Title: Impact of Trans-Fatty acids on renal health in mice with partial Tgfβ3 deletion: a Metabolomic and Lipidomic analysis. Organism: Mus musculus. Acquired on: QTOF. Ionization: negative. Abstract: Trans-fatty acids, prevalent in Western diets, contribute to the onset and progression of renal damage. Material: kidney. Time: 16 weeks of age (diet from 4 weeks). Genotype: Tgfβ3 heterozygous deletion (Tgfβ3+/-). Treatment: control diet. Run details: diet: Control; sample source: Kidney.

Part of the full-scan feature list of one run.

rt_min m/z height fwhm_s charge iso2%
33.24 136.895 1.6e3 26 - -
33.24 692.894 1.2e3 28 - -
33.24 742.891 1.1e3 28 - -
33.24 842.884 1.1e3 22 - -
33.26 760.737 1.0e3 24 - -
33.26 748.779 9.9e2 31 - -
33.28 158.893 3.4e3 90 - -
33.28 88.945 1.3e3 31 - -
33.29 175.910 1.3e3 35 - -
33.29 393.894 1.2e3 33 - -
33.29 528.851 1.1e3 34 - -
33.31 257.919 1.4e3 35 - -
33.31 856.948 1.1e3 88 - -
33.33 806.963 1.3e3 37 - -
33.34 692.957 2.3e3 79 - -
33.34 742.953 2.0e3 88 - -
33.34 756.954 1.4e3 110 - -
33.34 594.838 1.0e3 32 - -
33.36 376.927 1.9e3 40 - -
33.36 178.911 1.5e3 33 - -
33.36 624.763 1.0e3 25 - -
33.38 1163.710 1.0e3 30 - -
33.39 203.973 2.8e3 28 - -
33.39 217.952 2.6e3 38 - -
33.39 173.963 1.9e3 23 - -
33.39 353.900 1.2e3 23 - -
33.39 141.936 1.2e3 23 - -
33.41 143.898 4.2e3 38 - -
33.41 186.934 3.8e3 51 - -
33.41 201.941 3.7e3 42 - -
33.41 145.896 3.3e3 40 - -
33.41 203.941 2.5e3 43 - -
33.41 96.939 2.4e3 23 - -
33.41 174.908 2.1e3 32 - -
33.41 139.892 2.1e3 40 - -
33.41 351.904 2.0e3 35 - -
33.41 540.819 1.5e3 9 - -
33.41 275.899 1.1e3 15 - -
33.43 176.909 3.0e3 28 - -
33.43 349.904 2.7e3 15 - -
33.43 129.937 2.5e3 35 - -
33.43 188.933 2.4e3 10 - -
33.43 144.958 2.3e3 23 - -
33.43 526.850 2.2e3 22 - -
33.43 97.946 2.0e3 12 - -
33.43 481.857 1.9e3 9 - -
33.43 272.867 1.4e3 19 - -
33.43 141.890 1.3e3 25 - -
33.43 485.857 1.2e3 19 - -
33.43 1075.614 1.2e3 12 - -
33.43 1061.635 1.1e3 17 - -
33.44 140.900 3.9e3 33 - -
33.44 161.894 3.7e3 41 - -
33.44 198.941 3.6e3 39 - -
33.44 231.931 3.5e3 27 1 -
33.44 142.896 3.2e3 29 - -
33.44 148.901 3.2e3 35 - -
33.44 164.895 3.1e3 97 - -
33.44 206.942 2.7e3 33 - -
33.44 200.940 2.5e3 39 - -
33.44 173.909 2.4e3 21 - -
33.44 188.942 2.3e3 23 - -
33.44 472.832 2.3e3 10 - -
33.44 380.921 1.9e3 11 - -
33.44 512.872 1.7e3 10 - -
33.44 539.896 1.6e3 38 - -
33.44 344.859 1.6e3 34 - -
33.44 334.866 1.6e3 8 - -
33.44 404.846 1.6e3 8 - -
33.44 471.835 1.5e3 9 - -
33.44 483.856 1.5e3 19 - -
33.44 363.883 1.4e3 10 - -
33.44 147.893 1.1e3 34 - -
33.46 207.968 3.8e3 75 - -
33.46 187.942 3.4e3 24 - -
33.46 177.957 3.2e3 651 - -
33.46 303.913 2.2e3 7 - -
33.46 456.860 2.0e3 10 - -
33.46 170.912 2.0e3 39 - -
33.46 157.931 1.8e3 27 - -
33.46 272.960 1.6e3 9 - -
33.46 172.909 1.5e3 18 - -
33.46 390.905 1.3e3 31 - -
33.46 620.767 1.3e3 12 - -
33.46 670.775 1.3e3 8 - -
33.46 606.794 1.0e3 20 - -
33.46 658.803 1.0e3 20 - -
33.48 324.882 4.1e3 20 - -
33.48 159.982 3.9e3 85 - -
33.48 144.943 3.7e3 13 - -
33.48 131.951 3.5e3 682 - -
33.48 188.946 2.3e3 16 - -
33.48 318.892 2.1e3 7 - -
33.48 163.978 2.1e3 34 - -
33.48 372.899 2.1e3 8 - -
33.48 452.846 2.0e3 7 - -
33.48 534.806 2.0e3 8 - -
33.48 518.831 1.9e3 6 - -
33.48 57.962 1.7e3 17 - -
33.48 219.952 1.7e3 91 - -
33.48 470.819 1.7e3 4 - -
33.48 502.855 1.6e3 6 - -
33.48 604.791 1.3e3 8 - -
33.48 520.831 1.3e3 5 - -
33.48 654.804 1.3e3 5 - -
33.48 672.779 1.2e3 26 - -
33.48 548.798 1.2e3 7 - -
33.48 606.789 1.1e3 7 - -
33.48 97.005 1.1e3 16 - -
33.48 668.763 1.1e3 6 - -
33.48 497.841 1.1e3 7 - -
33.49 466.823 4.1e3 8 1 65
33.49 276.897 3.3e3 9 - -
33.49 388.874 3.0e3 9 - -
33.49 178.950 2.8e3 6 - -
33.49 232.892 2.6e3 7 - -
33.49 70.999 2.2e3 10 - -
33.49 418.893 2.1e3 6 - -
33.49 308.908 2.1e3 7 - -
33.49 602.789 2.0e3 8 - -
33.49 465.823 1.7e3 6 - -
33.49 536.808 1.4e3 8 - -
33.49 390.874 1.4e3 31 - -
33.49 664.767 1.4e3 6 - -
33.49 454.845 1.3e3 5 - -
33.49 464.832 1.3e3 6 - -
33.49 551.796 1.2e3 6 - -
33.49 178.815 1.2e3 10 - -
33.49 616.760 1.2e3 4 - -
33.49 538.803 1.1e3 5 - -
33.49 618.764 1.1e3 5 - -
33.49 507.833 1.0e3 38 - -
33.49 686.746 9.7e2 5 - -
33.51 294.885 2.5e3 5 - -
33.51 86.977 2.5e3 7 - -
33.51 122.931 2.2e3 19 - -
33.51 480.811 2.0e3 11 - -
33.51 92.903 1.8e3 19 - -
33.51 258.985 1.8e3 21 - -
33.51 596.781 1.8e3 5 - -
33.51 586.819 1.8e3 8 - -
33.51 435.817 1.7e3 9 - -
33.51 598.779 1.5e3 6 - -
33.51 234.888 1.5e3 7 - -
33.51 635.760 1.5e3 5 - -
33.51 116.897 1.4e3 7 - -
33.51 143.938 1.4e3 7 - -
33.51 365.885 1.4e3 11 - -
33.51 433.822 1.3e3 6 - -
33.51 166.923 1.3e3 14 - -
33.51 140.995 1.3e3 157 - -
33.51 489.827 1.2e3 4 - -
33.51 246.887 1.2e3 5 - -
33.51 442.882 1.2e3 16 - -
33.51 648.791 1.1e3 4 - -
33.51 525.807 1.1e3 15 - -
33.51 194.952 9.6e2 17 - -
33.53 94.917 4.1e3 14 - -
33.53 228.991 4.0e3 6 - -
33.53 164.928 3.4e3 14 - -
33.53 482.812 2.9e3 6 - -
33.53 199.900 2.9e3 13 - -
33.53 263.866 2.9e3 53 - -
33.53 114.949 2.9e3 30 - -
33.53 453.788 2.5e3 6 - -
33.53 120.938 2.4e3 11 - -
33.53 137.900 2.3e3 15 - -
33.53 275.904 2.2e3 10 - -
33.53 118.896 2.1e3 11 - -
33.53 294.990 2.1e3 4 - -
33.53 305.863 2.1e3 7 - -
33.53 421.839 2.0e3 9 - -
33.53 567.773 1.9e3 4 - -
33.53 213.917 1.9e3 15 - -
33.53 420.843 1.9e3 28 - -
33.53 583.750 1.9e3 12 - -
33.53 312.856 1.8e3 10 - -
33.53 505.805 1.8e3 9 - -
33.53 201.894 1.8e3 11 - -
33.53 204.894 1.8e3 8 - -
33.53 150.962 1.8e3 19 - -
33.53 303.862 1.7e3 27 - -
33.53 511.828 1.6e3 21 - -
33.53 439.816 1.6e3 8 - -
33.53 378.081 1.5e3 19 - -
33.53 614.759 1.5e3 6 - -
33.53 347.820 1.4e3 4 - -
33.53 478.817 1.4e3 19 - -
33.53 428.978 1.4e3 8 - -
33.53 274.862 1.4e3 66 - -
33.53 88.934 1.4e3 19 - -
33.53 872.943 1.3e3 9 - -
33.53 521.776 1.2e3 18 - -
33.53 375.843 1.2e3 22 - -
33.53 274.960 1.2e3 5 - -
33.53 423.837 1.2e3 4 - -
33.53 306.861 1.1e3 5 - -
33.53 134.914 1.1e3 68 - -
33.53 881.946 1.1e3 75 - -
33.53 754.974 1.1e3 7 - -
33.54 650.966 3.1e3 13 - -
33.54 310.859 3.1e3 10 - -
33.54 328.983 3.1e3 6 - -
33.54 138.907 2.7e3 18 - -
33.54 203.890 2.6e3 8 - -
33.54 394.976 2.5e3 8 - -
33.54 207.919 2.4e3 17 - -
33.54 248.885 2.2e3 8 - -
33.54 215.867 2.0e3 26 - -
33.54 378.980 1.9e3 9 - -
33.54 200.989 1.8e3 4 - -
33.54 68.996 1.7e3 16 - -
33.54 296.992 1.6e3 18 - -
33.54 113.942 1.5e3 36 - -
33.54 153.901 1.5e3 7 - -
33.54 890.952 1.4e3 4 - -
33.54 822.947 1.4e3 6 - -
33.54 840.955 1.3e3 5 - -
33.54 208.984 1.3e3 16 - -
33.54 498.785 1.3e3 11 - -
33.54 500.976 1.3e3 7 - -
33.54 804.971 1.2e3 8 - -
33.54 990.944 1.1e3 4 - -
33.54 854.968 1.1e3 5 - -
33.54 988.931 1.1e3 7 - -
33.54 922.940 1.1e3 10 - -
33.56 168.990 3.7e3 12 - -
33.56 166.866 3.2e3 9 - -
33.56 700.962 3.1e3 11 - -
33.56 172.991 2.4e3 6 - -
33.56 146.870 2.4e3 5 - -
33.56 297.827 2.4e3 8 - -
33.56 218.986 2.1e3 10 - -
33.56 750.959 2.0e3 17 - -
33.56 211.919 2.0e3 14 - -
33.56 107.907 1.6e3 11 - -
33.56 198.894 1.5e3 10 - -
33.56 368.052 1.5e3 10 - -
33.56 888.937 1.4e3 14 - -
33.56 940.946 1.4e3 5 - -
33.56 243.890 1.2e3 13 - -
33.56 236.863 1.2e3 5 - -
33.56 904.963 9.7e2 8 - -
33.58 183.923 4.2e3 11 - -
33.58 240.855 4.0e3 5 - -
33.58 235.858 3.7e3 6 - -
33.58 297.153 3.6e3 18 - -
33.58 205.841 3.5e3 4 - -
33.58 158.847 3.5e3 4 - -
33.58 187.862 3.2e3 5 - -
33.58 293.900 3.1e3 4 - -
33.58 182.916 2.8e3 9 - -
33.58 367.919 2.8e3 4 - -
33.58 124.890 2.6e3 6 - -
33.58 983.992 2.4e3 41 - -
33.58 182.897 2.4e3 17 - -
33.58 550.973 2.2e3 9 - -
33.58 123.902 2.2e3 10 - -
33.58 247.879 2.1e3 3 - -
33.58 441.940 1.9e3 4 - -
33.58 189.859 1.9e3 4 - -
33.58 142.876 1.7e3 4 - -
33.58 358.024 1.7e3 4 - -
33.58 171.820 1.5e3 4 - -
33.58 95.953 1.5e3 10 - -
33.58 243.892 1.3e3 12 - -
33.59 170.871 3.9e3 11 - -
33.59 172.866 3.6e3 24 - -
33.59 337.206 2.3e3 11 - -
33.59 227.913 2.1e3 14 - -
33.59 226.922 1.9e3 8 - -
33.59 184.922 1.3e3 5 - -
33.59 345.959 1.3e3 6 - -
33.59 185.881 1.2e3 6 - -
33.59 109.904 1.1e3 6 - -
33.59 268.982 1.1e3 9 - -
33.59 371.958 1.0e3 11 - -
33.61 256.935 3.6e3 8 - -
33.61 447.974 2.8e3 11 1 60
33.61 426.968 2.6e3 15 - -
33.61 255.942 2.5e3 10 - -
33.61 451.970 1.8e3 13 - -
33.61 377.949 1.7e3 13 - -
33.61 257.937 1.4e3 9 - -
33.61 271.918 1.1e3 11 - -
33.63 376.949 2.2e3 10 - -
33.63 269.131 1.9e3 18 - -
33.63 188.948 1.7e3 27 - -
33.63 400.973 1.4e3 16 - -
33.63 397.227 1.4e3 18 - -
33.64 353.202 3.2e3 21 1 -
33.64 838.939 1.8e3 20 - -
33.64 420.791 1.1e3 34 - -
33.64 143.942 1.1e3 18 - -
33.64 278.905 1.0e3 53 - -
33.66 117.935 1.3e3 67 - -
33.66 216.872 1.1e3 26 - -
33.66 324.893 1.1e3 25 - -
33.66 231.931 1.1e3 18 - -
33.66 371.005 1.0e3 193 - -
33.68 323.128 1.9e3 16 - -
33.68 234.913 1.3e3 9 - -
33.68 340.987 9.7e2 9 - -
33.69 100.953 2.7e3 35 - -
33.69 202.929 2.7e3 20 - -
33.69 191.931 1.3e3 39 - -
33.69 188.933 1.3e3 35 - -
33.69 389.052 9.7e2 15 - -
33.71 638.953 3.8e3 14 - -
33.71 336.864 3.1e3 12 - -
33.71 310.966 3.0e3 196 - -
33.71 366.906 2.0e3 45 - -
33.71 451.806 1.1e3 25 - -
33.71 178.956 1.0e3 43 - -
33.71 284.987 9.9e2 35 - -
33.71 175.961 9.7e2 16 - -
33.73 588.956 3.3e3 12 - -
33.73 538.960 2.3e3 17 - -
33.73 186.880 1.1e3 36 - -
33.73 291.883 1.0e3 11 - -
33.74 738.946 3.8e3 17 - -
33.74 488.962 2.3e3 15 - -
33.74 158.940 2.1e3 30 - -
33.74 438.966 2.0e3 15 - -
33.74 224.908 1.4e3 38 - -
33.74 74.954 1.2e3 40 - -
33.76 163.986 1.2e3 28 - -
33.76 162.951 1.1e3 67 - -
33.78 788.943 2.5e3 29 - -
33.78 118.943 2.1e3 59 - -
33.78 208.915 1.8e3 58 - -
33.78 424.785 1.2e3 56 - -
33.78 66.995 1.2e3 54 - -
33.78 164.998 1.1e3 33 - -
33.79 388.969 1.4e3 17 - -
33.79 237.947 1.1e3 29 - -
33.79 255.945 1.0e3 9 - -
33.79 138.001 9.6e2 13 - -
33.81 105.014 3.5e3 58 - -
33.81 130.889 3.2e3 46 - -
33.81 183.008 2.7e3 116 - -
33.81 297.904 1.9e3 90 - -
33.81 498.787 1.4e3 35 - -
33.81 278.854 1.3e3 50 - -
33.81 268.897 1.2e3 23 - -
33.83 179.911 1.6e3 53 - -
33.83 162.933 1.5e3 54 - -
33.83 132.941 1.3e3 72 - -
33.83 615.713 1.3e3 34 - -
33.83 208.983 1.1e3 19 - -
33.83 196.970 1.1e3 69 - -
33.84 253.921 2.1e3 178 - -
33.84 75.004 1.3e3 18 - -
33.86 181.978 2.0e3 108 - -
33.86 350.860 1.7e3 41 - -
33.86 207.990 1.4e3 51 - -
33.86 195.026 1.2e3 83 - -
33.86 395.781 1.1e3 43 - -
33.86 660.709 9.8e2 30 - -
33.88 207.975 2.0e3 67 - -
33.88 455.800 1.8e3 39 - -
33.88 353.859 1.7e3 73 - -
33.88 268.948 1.3e3 39 - -
33.88 84.939 1.0e3 31 - -
33.89 221.967 2.2e3 5 - -
33.89 146.884 1.3e3 34 - -
33.89 541.712 1.1e3 44 - -
33.89 145.968 1.0e3 9 - -
33.89 260.864 9.9e2 51 - -
33.91 336.861 2.3e3 44 - -
33.91 323.903 1.7e3 61 - -
33.91 206.919 1.2e3 59 - -
33.91 250.908 1.0e3 39 - -
33.91 192.956 9.9e2 24 - -
33.93 233.949 1.1e3 81 - -
33.93 126.980 1.0e3 87 - -
33.94 221.025 2.4e3 97 - -
33.94 469.783 1.5e3 45 - -
33.94 255.942 1.1e3 16 - -
33.96 123.005 3.6e3 69 - -
33.96 281.968 3.3e3 142 1 -
33.96 228.000 2.0e3 123 - -
33.96 155.989 1.6e3 25 - -
33.98 309.922 1.0e3 55 - -
33.99 236.952 3.8e3 61 - -
33.99 137.988 1.9e3 34 - -
33.99 327.972 1.4e3 143 - -
33.99 252.904 9.8e2 76 - -
34.03 209.006 1.3e3 40 - -
34.04 266.969 1.1e3 65 - -
34.04 307.969 1.0e3 146 - -
34.04 190.874 9.6e2 75 - -
34.06 181.991 1.9e3 113 - -
34.06 182.982 1.1e3 8 - -
34.09 311.963 1.6e3 86 - -
34.09 151.890 1.5e3 89 - -
34.11 262.912 1.4e3 218 - -
34.14 152.897 2.1e3 119 - -
34.16 453.789 1.1e3 52 - -
34.16 177.975 1.1e3 55 - -
